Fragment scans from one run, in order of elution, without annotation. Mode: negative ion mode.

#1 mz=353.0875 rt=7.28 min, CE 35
pk 262.8784 100
pk 307.1296 48
pk 264.8492 14
pk 308.9808 12
pk 218.9088 10
pk 190.8774 5
pk 335.0457 4
pk 221.1334 4

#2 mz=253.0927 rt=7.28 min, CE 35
pk 207.0491 100
pk 234.8331 6
pk 208.8573 5
pk 88.8707 3

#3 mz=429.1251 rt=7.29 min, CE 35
pk 383.0780 100
pk 384.9651 10
pk 385.8777 9
pk 341.1903 8

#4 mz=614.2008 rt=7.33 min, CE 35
pk 568.7311 100
pk 573.1553 89
pk 523.9188 86
pk 595.7305 53
pk 583.4296 46
pk 467.9835 40
pk 567.8215 32
pk 524.8098 32
pk 525.8910 25
pk 477.8845 22
pk 526.5655 21
pk 566.0428 19

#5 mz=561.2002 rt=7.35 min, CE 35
pk 514.3618 100
pk 515.0989 14
pk 543.8087 13
pk 472.0225 13
pk 527.5179 11
pk 470.9722 11
pk 472.7812 9
pk 488.6644 5

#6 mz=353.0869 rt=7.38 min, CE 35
pk 262.8447 100
pk 307.0979 45
pk 308.8809 12
pk 264.9282 10
pk 190.9009 8
pk 218.9182 7
pk 263.8222 4
pk 335.1004 4

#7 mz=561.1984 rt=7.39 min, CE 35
pk 515.9979 100
pk 551.6114 70
pk 517.3548 47
pk 537.9396 44
pk 543.8683 44
pk 492.8427 41
pk 514.8259 33
pk 472.5061 26
pk 471.8819 19
pk 487.0077 17
pk 532.8964 13
pk 477.9991 12
pk 543.1299 8

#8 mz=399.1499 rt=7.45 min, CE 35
pk 353.1645 100
pk 354.8631 12
pk 382.2652 12
pk 324.7234 12
pk 342.8120 6
pk 330.8549 5
pk 289.9705 3
pk 381.0348 3

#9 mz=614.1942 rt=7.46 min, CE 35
pk 590.9110 100
pk 551.6146 50
pk 567.4725 40
pk 306.1630 37
pk 509.0131 35
pk 548.6505 33
pk 568.2328 30
pk 521.8517 26
pk 523.9012 20
pk 598.9811 18
pk 596.1439 17
pk 547.1467 16
pk 583.3166 16
pk 498.1666 14
pk 282.1733 12
pk 578.0711 11
pk 468.1389 11
pk 540.6500 11
pk 469.9080 6

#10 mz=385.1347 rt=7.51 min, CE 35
pk 339.1862 100
pk 366.9236 4

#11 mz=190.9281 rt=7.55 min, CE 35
pk 146.9286 100

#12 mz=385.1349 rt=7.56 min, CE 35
pk 339.2441 100

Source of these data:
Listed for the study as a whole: Petroselinum crispum, blank sample
Instrument: LTQ-FT (Thermo Fisher Scientific)
Run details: cultivar: Paramount; tissue: shoot; treatment: cultivation shelf grown
Dataset: LC-MS analysis of parsley
